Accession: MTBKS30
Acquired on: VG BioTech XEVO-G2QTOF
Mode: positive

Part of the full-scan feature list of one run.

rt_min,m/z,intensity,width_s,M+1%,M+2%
2.07,85.028,3.3e2,3,-,-
2.07,319.044,3.0e2,6,-,-
2.07,127.038,2.8e2,6,-,-
2.07,209.087,2.6e2,8,-,-
2.07,97.027,1.4e2,6,-,-
2.07,197.077,1.3e2,5,-,-
2.07,181.093,1.3e2,6,-,-
2.08,158.090,2.5e2,5,-,-
2.11,197.055,3.4e2,6,-,-
2.11,111.019,2.7e2,5,-,-
2.11,607.241,1.5e2,9,-,-
2.11,286.136,1.5e2,6,-,-
2.12,181.050,4.8e2,8,-,-
2.12,209.045,3.2e2,4,-,-
2.12,311.129,2.9e2,3,-,-
2.12,200.091,2.4e2,3,-,-
2.12,365.140,1.1e2,3,-,-
2.13,139.039,3.7e2,2,-,-
2.13,506.144,1.6e2,2,-,-
2.13,89.506,1.4e2,4,-,-
2.13,371.134,1.4e2,4,-,-
2.13,167.070,1.1e2,7,-,-
2.14,225.087,2.9e2,4,-,-
2.14,307.134,2.3e2,3,-,-
2.14,341.134,2.1e2,3,-,-
2.14,678.174,1.6e2,7,-,-
2.14,415.197,1.3e2,4,-,-
2.14,330.107,1.2e2,4,-,-
2.14,113.059,1.1e2,8,-,-
2.14,467.055,4.8e2,4,-,-
2.14,345.138,2.7e2,4,-,-
2.14,139.037,2.2e2,9,-,-
2.14,409.063,1.8e2,2,-,-
2.14,286.141,1.8e2,4,-,-
2.14,390.145,1.6e2,5,-,-
2.15,127.071,4.4e2,3,-,-
2.15,353.092,3.8e2,4,-,-
2.15,197.043,3.0e2,3,-,-
2.15,169.050,2.9e2,4,-,-
2.15,321.095,2.9e2,4,-,-
2.15,418.168,2.7e2,3,-,-
2.15,186.959,2.1e2,5,-,-
2.15,141.055,2.0e2,8,-,-
2.15,190.107,1.8e2,4,-,-
2.15,144.100,1.1e2,5,-,-
2.16,371.096,3.9e2,5,-,-
2.16,313.088,2.6e2,4,-,-
2.16,409.047,2.1e2,2,-,-
2.16,474.099,1.9e2,2,-,-
2.16,350.089,1.8e2,3,-,-
2.16,169.045,1.8e2,2,-,-
2.16,321.106,1.8e2,4,-,-
2.16,374.105,1.6e2,5,-,-
2.16,153.054,2.3e2,10,-,-
2.16,426.014,2.0e2,4,-,-
2.17,458.159,2.6e2,8,-,-
2.17,468.060,1.7e2,4,-,-
2.17,256.156,1.7e2,5,-,-
2.18,259.128,4.4e2,4,-,-
2.18,337.093,3.1e2,4,-,-
2.18,443.158,2.4e2,4,-,-
2.18,414.188,2.2e2,4,-,-
2.18,606.254,1.5e2,3,-,-
2.18,798.156,1.1e2,3,-,-
2.19,141.959,3.6e2,9,-,-
2.19,414.201,1.9e2,4,-,-
2.19,676.163,1.5e2,8,-,-
2.19,438.144,1.2e2,3,-,-
2.19,623.243,1.1e2,3,-,-
2.20,279.105,3.9e2,6,-,-
2.20,322.212,3.3e2,5,-,-
2.20,621.223,1.3e2,4,-,-
2.22,178.050,3.2e2,5,-,-
2.22,182.985,3.0e2,38,-,-
2.22,123.043,2.8e2,4,-,-
2.22,427.206,1.9e2,8,-,-
2.22,147.064,1.8e2,6,-,-
2.22,235.120,1.7e2,6,-,-
2.22,115.087,1.3e2,4,-,-
2.25,322.219,2.3e2,7,-,-
2.25,125.567,2.1e2,8,-,-
2.25,138.057,1.8e2,17,-,-
2.25,411.062,1.4e2,6,-,-
2.25,327.113,1.4e2,6,-,-
2.25,157.052,1.2e2,6,-,-
2.26,138.053,2.1e2,4,-,-
2.26,184.988,1.5e2,9,-,-
2.26,341.080,1.2e2,8,-,-
2.26,252.113,1.1e2,4,-,-
2.27,157.048,2.5e2,6,-,-
2.27,111.043,1.3e2,3,-,-
2.27,113.962,1.3e2,17,-,-
2.28,828.202,1.7e2,4,-,-
2.29,261.087,3.2e2,3,-,-
2.29,169.977,2.7e2,21,-,-
2.29,149.060,2.4e2,3,-,-
2.29,828.212,2.2e2,4,-,-
2.29,237.083,2.2e2,3,-,-
2.29,138.091,1.9e2,3,-,-
2.29,127.039,1.5e2,6,-,-
2.29,135.569,1.3e2,4,-,-
2.30,542.224,4.8e2,3,-,-
2.30,415.097,2.7e2,5,-,-
2.30,113.965,2.4e2,6,-,-
2.30,168.064,1.2e2,8,-,-
2.31,165.055,2.9e2,5,-,-
2.31,137.060,2.0e2,5,-,-
2.31,159.962,1.2e2,11,-,-
2.32,210.075,2.6e2,7,-,-
2.32,151.072,1.5e2,8,-,-
2.34,305.066,4.3e2,8,-,-
2.34,337.133,1.4e2,5,-,-
2.34,291.092,1.2e2,8,-,-
2.35,481.170,3.4e2,4,-,-
2.35,483.195,3.1e2,4,-,-
2.35,182.082,2.4e2,8,-,-
2.35,240.083,1.5e2,7,-,-
2.35,162.571,1.5e2,5,-,-
2.38,619.253,3.6e2,8,-,-
2.38,221.094,3.2e2,9,-,-
2.38,227.097,2.9e2,5,-,-
2.38,199.990,1.7e2,9,-,-
2.38,429.161,1.5e2,5,-,-
2.38,113.060,1.5e2,8,-,-
2.41,139.039,3.2e2,5,-,-
2.41,308.196,1.7e2,10,-,-
2.42,115.085,3.3e2,6,-,-
2.42,322.213,3.3e2,9,-,-
2.42,126.073,3.0e2,4,-,-
2.42,232.092,1.8e2,10,-,-
2.42,184.098,1.2e2,3,-,-
2.42,151.037,1.1e2,12,-,-
2.43,267.133,3.9e2,4,-,-
2.46,203.139,3.0e2,5,-,-
2.46,660.165,3.0e2,7,-,-
2.46,158.082,2.0e2,6,-,-
2.47,355.100,3.4e2,6,-,-
2.47,157.051,1.8e2,4,-,-
2.47,193.065,1.7e2,4,-,-
2.47,167.071,1.7e2,4,-,-
2.48,219.052,3.4e2,6,-,-
2.48,658.147,2.2e2,7,-,-
2.48,202.951,2.0e2,23,-,-
2.48,193.072,1.8e2,6,-,-
2.48,371.098,1.4e2,8,-,-
2.51,147.044,1.6e2,5,-,-
2.51,181.084,1.2e2,9,-,-
2.52,110.020,2.7e2,5,-,-
2.52,309.100,2.2e2,5,-,-
2.52,517.139,2.0e2,3,-,-
2.53,186.955,3.2e2,9,-,-
2.53,458.156,1.6e2,3,-,-
2.53,659.160,1.4e2,9,-,-
2.53,111.043,1.3e2,12,-,-
2.53,710.206,1.5e2,5,-,-
2.53,707.173,1.2e2,3,-,-
2.54,320.173,1.6e2,2,-,-
2.55,127.040,1.6e2,6,-,-
2.55,691.202,1.3e2,3,-,-
2.55,178.054,1.2e2,6,-,-
2.56,213.076,4.7e2,4,-,-
2.56,547.189,2.3e2,2,-,-
2.56,692.169,1.3e2,6,-,-
2.56,308.085,1.3e2,4,-,-
2.56,199.059,3.4e2,3,-,-
2.56,155.074,2.4e2,4,-,-
2.56,212.066,2.0e2,4,-,-
2.56,428.040,1.5e2,3,-,-
2.56,220.024,1.2e2,3,-,-
2.56,355.113,1.2e2,3,-,-
2.57,178.049,1.7e2,2,-,-
2.57,155.069,1.6e2,4,-,-
2.57,105.070,1.3e2,3,-,-
2.57,474.115,1.3e2,3,-,-
2.58,135.101,4.7e2,4,-,-
2.58,319.134,2.0e2,5,-,-
2.58,127.076,1.9e2,8,-,-
2.58,387.152,1.3e2,3,-,-
2.58,184.986,1.2e2,4,-,-
2.59,141.960,3.0e2,3,-,-
2.59,343.210,1.7e2,4,-,-
2.59,423.184,1.6e2,2,-,-
2.59,112.017,1.2e2,4,-,-
2.59,171.993,4.4e2,4,-,-
2.59,111.020,2.7e2,10,-,-
2.59,707.188,2.4e2,6,-,-
2.59,456.143,1.7e2,1,-,-
2.60,171.988,1.4e2,3,-,-
2.61,128.949,2.1e2,9,-,-
2.61,177.049,1.7e2,2,-,-
2.61,456.153,1.3e2,4,-,-
2.61,984.350,1.3e2,3,72,-
2.61,146.117,3.1e2,2,-,-
2.61,182.982,2.4e2,8,-,-
2.61,517.155,2.2e2,2,-,-
2.61,412.150,1.9e2,5,-,-
2.61,202.954,1.7e2,8,-,-
2.61,115.076,1.3e2,5,-,-
2.61,253.147,1.2e2,4,-,-
2.61,348.157,1.1e2,5,-,-
2.62,207.102,4.6e2,4,-,-
2.62,141.958,3.0e2,12,-,-
2.62,603.220,2.5e2,2,-,-
2.62,140.070,1.6e2,5,-,-
2.62,1014.359,1.5e2,4,-,-
2.62,153.126,1.3e2,17,-,-
2.62,484.206,1.2e2,10,-,-
2.62,727.220,1.2e2,8,-,-
2.62,706.253,1.2e2,4,-,-
2.62,158.118,1.1e2,6,-,-
2.63,303.141,1.8e2,4,-,-
2.63,158.003,1.5e2,13,-,-
2.65,169.976,2.4e2,6,-,-
2.65,147.078,1.5e2,8,-,-
2.65,1014.268,1.2e2,4,-,-
2.67,181.049,2.8e2,7,-,-
2.67,723.162,1.5e2,8,-,-
2.68,706.168,4.8e2,4,-,-
2.68,205.122,3.4e2,11,-,-
2.68,619.253,3.4e2,9,-,-
2.68,763.110,3.2e2,4,-,-
2.68,747.155,3.0e2,4,-,-
2.68,973.325,1.9e2,3,-,-
2.68,249.118,1.2e2,10,-,-
2.70,353.088,3.3e2,3,-,-
2.70,684.232,2.8e2,5,-,-
2.70,716.110,1.9e2,6,-,-
2.73,289.116,4.7e2,6,-,-
2.73,354.090,1.6e2,9,-,-
2.73,725.203,1.3e2,21,-,-
2.74,110.019,3.2e2,25,-,-
2.74,1116.212,3.1e2,7,58,-
2.74,374.075,1.4e2,9,-,-
2.74,147.930,1.4e2,9,-,-
2.74,809.149,1.3e2,9,-,-
2.76,726.228,4.0e2,17,-,-
2.76,735.153,3.9e2,7,-,-
2.76,727.235,3.0e2,10,-,-
2.76,1089.734,2.7e2,6,-,-
2.76,1116.182,2.6e2,10,-,-
2.76,154.990,2.3e2,8,-,-
2.76,689.162,1.8e2,5,-,-
2.76,734.655,1.8e2,12,-,-
2.76,1471.307,1.7e2,9,-,-
2.76,709.133,1.6e2,6,-,-
2.76,1470.325,1.4e2,6,-,-
2.80,273.064,4.6e2,7,-,-
2.80,537.159,2.9e2,7,-,-
2.80,675.146,1.4e2,6,-,-
2.80,674.141,1.3e2,9,-,-
2.80,153.091,1.2e2,18,-,-
2.81,351.150,3.8e2,8,-,-
2.81,535.131,2.0e2,19,-,-
2.81,519.150,1.8e2,7,-,-
2.81,728.176,1.5e2,8,-,-
2.83,179.035,2.1e2,10,-,-
2.83,407.214,2.1e2,4,-,-
2.83,157.048,1.5e2,3,-,-
2.83,692.145,1.3e2,12,-,-
2.83,175.061,1.2e2,14,-,-
2.84,1090.259,2.7e2,7,-,-
2.84,128.951,1.9e2,19,-,-
2.84,111.019,1.9e2,9,-,-
2.84,474.104,1.8e2,9,-,-
2.86,659.158,4.6e2,10,-,-
2.86,273.060,4.2e2,2,-,-
2.86,382.061,2.8e2,9,34,-
2.86,689.177,2.1e2,9,-,-
2.86,279.172,1.6e2,2,-,-
2.86,612.152,1.3e2,8,-,-
2.87,747.155,4.6e2,9,39,-
2.87,1415.385,4.3e2,6,-,-
2.87,735.656,4.1e2,6,-,-
2.87,447.102,3.6e2,7,-,-
2.87,723.189,3.6e2,13,-,-
2.87,142.088,3.5e2,6,-,-
2.87,1416.363,2.9e2,5,-,-
2.87,182.982,2.0e2,13,-,-
2.87,724.212,1.7e2,12,-,-
2.87,513.106,1.5e2,12,-,-
2.87,208.107,1.4e2,8,-,-
2.87,394.588,1.4e2,13,-,-
2.87,403.580,1.4e2,13,-,-
2.87,188.958,1.2e2,7,-,-
2.88,248.127,4.3e2,5,-,-
2.88,225.111,3.1e2,7,-,-
2.88,142.084,2.6e2,6,-,-
2.88,339.045,1.5e2,8,-,-
2.88,488.122,1.2e2,8,-,-
2.92,295.062,4.8e2,11,-,-
2.92,706.197,1.7e2,10,-,-
2.92,224.128,1.5e2,7,-,-
2.92,389.169,1.3e2,7,-,-
2.93,186.955,2.1e2,11,-,-
2.93,531.111,2.1e2,5,-,-
2.93,119.086,1.1e2,7,-,-
2.95,147.080,3.4e2,2,-,-
2.95,171.140,2.2e2,5,-,-
2.95,533.127,1.1e2,5,-,-
2.96,684.230,4.7e2,3,30,-
2.96,705.182,2.7e2,4,-,-
2.96,223.132,2.7e2,10,-,-
2.97,666.227,4.2e2,7,-,-
2.97,684.239,2.7e2,7,-,-
2.97,318.156,2.1e2,15,-,-
2.97,654.207,1.9e2,5,-,-
2.97,165.090,1.7e2,4,-,-
2.97,871.242,1.5e2,5,-,-
2.98,661.179,4.4e2,6,-,-
2.98,153.125,2.1e2,13,-,-
2.98,153.055,2.0e2,8,-,-
2.98,388.166,1.5e2,4,-,-
2.98,227.128,1.2e2,8,-,-
2.99,747.161,2.8e2,10,-,-
2.99,130.968,2.1e2,14,-,-
3.00,180.105,1.3e2,3,-,-
3.00,151.038,1.3e2,5,-,-
3.00,659.174,1.2e2,6,-,-
3.01,273.062,2.2e2,5,-,-
3.01,516.127,1.9e2,4,-,-
3.01,210.075,1.5e2,5,-,-
3.02,130.159,4.0e2,5,-,-
3.02,141.961,2.2e2,5,-,-
3.02,347.133,2.1e2,5,-,-
3.02,487.116,1.5e2,8,-,-
3.02,365.138,1.3e2,7,-,-
3.05,153.130,1.3e2,8,-,-
3.06,762.111,3.4e2,10,-,-
3.08,301.042,2.2e2,12,-,-
3.08,135.045,2.0e2,11,-,-
3.08,179.071,1.9e2,6,-,-
3.08,111.043,1.3e2,6,-,-
3.08,914.200,1.1e2,4,-,-
3.09,499.125,3.7e2,3,-,-
3.09,728.169,3.5e2,6,47,-
3.09,551.127,3.4e2,8,24,-
3.09,517.131,3.1e2,10,-,-
3.09,270.008,2.8e2,7,-,-
3.11,544.147,2.5e2,4,-,-
3.13,474.260,3.9e2,6,-,-
3.13,454.018,3.3e2,11,-,-
3.13,171.102,2.0e2,9,-,-
3.13,601.082,1.8e2,5,-,-
3.13,395.054,1.7e2,5,-,-
3.13,1063.288,1.5e2,9,-,-
3.14,611.161,4.3e2,4,-,-
3.14,239.128,3.4e2,6,-,-
3.14,179.033,3.2e2,13,-,-
3.14,147.045,2.6e2,7,-,-
3.14,433.146,2.4e2,4,-,-
3.14,288.019,1.8e2,8,-,-
3.14,693.217,1.7e2,11,-,-
3.14,632.286,1.5e2,8,-,-
3.14,238.054,1.3e2,9,-,-
3.14,757.213,1.2e2,5,-,-
3.14,325.084,1.2e2,9,-,-
3.18,303.104,3.9e2,5,-,-
3.18,707.188,3.2e2,5,-,-
3.18,693.198,2.6e2,9,-,-
3.18,664.204,2.2e2,8,-,-
3.18,871.232,2.2e2,14,-,-
3.18,666.231,1.4e2,8,-,-
3.18,549.249,1.3e2,7,-,-
3.19,207.141,4.0e2,5,-,-
3.19,181.085,3.4e2,5,-,-
3.19,343.086,3.4e2,4,-,-
3.19,209.151,2.6e2,5,-,-
3.19,225.151,2.0e2,6,-,-
3.19,535.135,1.9e2,6,-,-
3.19,515.126,1.9e2,7,-,-
3.19,723.222,1.4e2,13,-,-
3.19,369.085,1.3e2,8,-,-
3.19,723.196,1.3e2,8,-,-
3.20,709.177,4.0e2,3,-,-
3.20,154.991,1.5e2,5,-,-
3.20,273.058,1.3e2,7,-,-
3.21,495.218,3.0e2,4,47,-
3.21,127.074,2.0e2,3,-,-
3.21,221.110,1.8e2,7,-,-
3.21,496.224,1.5e2,5,-,-
3.21,149.095,1.5e2,8,-,-
3.21,325.093,1.3e2,8,-,-
3.21,113.096,1.1e2,5,-,-
3.22,323.123,2.3e2,3,-,-
3.22,191.103,2.0e2,4,-,-
3.22,451.209,1.4e2,3,-,-
3.22,423.147,1.2e2,5,-,-
3.22,169.979,1.2e2,6,-,-
3.23,240.161,1.7e2,3,-,-
3.24,111.019,2.2e2,5,-,-
3.24,342.145,2.1e2,3,-,-
3.24,141.959,1.5e2,4,-,-
3.25,130.965,2.2e2,6,-,-
3.26,449.226,4.4e2,3,-,-
3.26,251.137,4.0e2,11,-,-
3.26,457.082,3.8e2,3,-,-
3.26,608.236,3.6e2,2,-,-
3.26,217.159,3.1e2,5,-,-
3.26,481.171,2.5e2,6,-,-
3.26,127.076,2.4e2,9,-,-
